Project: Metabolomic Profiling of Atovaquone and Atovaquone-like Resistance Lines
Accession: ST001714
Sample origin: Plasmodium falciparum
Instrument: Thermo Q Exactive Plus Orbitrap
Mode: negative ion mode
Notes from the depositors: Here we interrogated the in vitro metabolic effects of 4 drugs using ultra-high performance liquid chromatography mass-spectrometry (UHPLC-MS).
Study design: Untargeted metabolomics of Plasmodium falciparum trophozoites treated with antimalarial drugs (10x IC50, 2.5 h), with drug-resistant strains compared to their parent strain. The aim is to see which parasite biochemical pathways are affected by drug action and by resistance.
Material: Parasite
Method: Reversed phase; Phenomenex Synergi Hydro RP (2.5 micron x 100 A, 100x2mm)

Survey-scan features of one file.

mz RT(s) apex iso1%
440.302 1049 5.0e4 -
298.166 1050 2.3e5 16
481.329 1050 1.8e5 25
300.182 1050 1.6e5 16
337.286 1050 7.7e4 -
284.151 1050 6.4e4 -
478.327 1050 5.0e4 -
251.051 1050 5.0e4 -
427.354 1050 4.9e4 -
468.345 1051 3.4e5 26
264.161 1051 7.1e4 -
432.261 1051 5.2e4 -
388.319 1051 8.3e4 23
308.128 1051 7.8e4 -
284.223 1052 2.5e5 -
287.198 1052 1.2e5 -
311.195 1052 1.1e5 -
401.302 1052 7.9e4 -
335.217 1052 7.6e4 -
277.169 1052 7.6e4 -
345.240 1053 6.1e4 -
373.307 1053 5.0e4 -
351.266 1053 1.2e5 20
385.308 1054 2.1e5 23
324.182 1054 4.8e4 -
398.032 1054 2.5e5 9
481.292 1054 1.7e5 29
383.292 1054 6.8e4 -
314.197 1055 2.5e5 -
328.213 1055 2.3e5 15
280.192 1055 1.0e5 -
369.276 1055 9.4e4 -
512.407 1055 9.0e4 31
495.344 1055 7.6e4 33
291.172 1055 7.3e4 -
318.184 1056 2.8e5 20
442.318 1056 2.1e5 25
370.260 1056 1.0e5 26
508.376 1056 6.2e4 -
307.164 1057 9.6e4 -
410.292 1057 8.8e4 -
287.179 1057 6.3e4 -
428.302 1057 5.0e4 -
315.201 1057 4.9e4 -
282.244 1057 1.8e5 19
319.216 1057 9.8e4 -
496.328 1057 8.9e4 -
299.027 1057 6.8e4 -
360.239 1057 5.2e4 -
510.391 1058 2.2e5 29
292.177 1058 2.0e5 14
429.333 1058 7.1e4 -
265.127 1058 6.5e4 -
411.323 1058 6.4e4 -
284.187 1059 3.1e5 18
292.192 1059 2.0e5 19
329.245 1059 1.7e5 -
443.349 1059 1.1e5 26
287.242 1059 6.7e4 -
498.344 1059 6.4e4 -
319.138 1059 6.2e4 -
295.116 1059 4.7e4 -
283.239 1059 1.7e5 19
371.292 1059 9.5e4 -
387.287 1059 6.6e4 -
320.157 1060 6.2e4 -
499.375 1060 5.7e4 -
442.281 1060 5.5e4 -
555.402 1060 5.0e4 -
374.266 1060 4.7e4 -
584.501 1060 2.7e5 36
321.153 1060 1.5e5 -
510.427 1060 1.1e5 33
404.286 1060 8.1e4 -
545.417 1060 7.0e4 -
515.406 1060 5.6e4 -
539.406 1060 5.6e4 -
516.391 1060 4.9e4 -
542.454 1061 1.9e5 39
601.516 1061 1.8e5 39
362.272 1061 1.7e5 19
459.381 1061 1.7e5 26
640.564 1061 9.8e4 -
271.155 1061 9.0e4 -
531.438 1061 8.0e4 -
254.249 1061 6.9e4 -
415.318 1061 6.0e4 -
396.243 1061 5.8e4 -
544.433 1061 5.6e4 -
523.412 1061 5.5e4 -
460.365 1062 1.9e5 26
530.454 1062 1.4e5 28
254.176 1062 1.3e5 -
453.370 1062 1.1e5 32
377.294 1062 6.7e4 -
571.433 1062 5.2e4 -
599.464 1062 1.2e5 28
328.286 1062 1.0e5 -
387.323 1062 6.5e4 -
517.422 1062 5.9e4 -
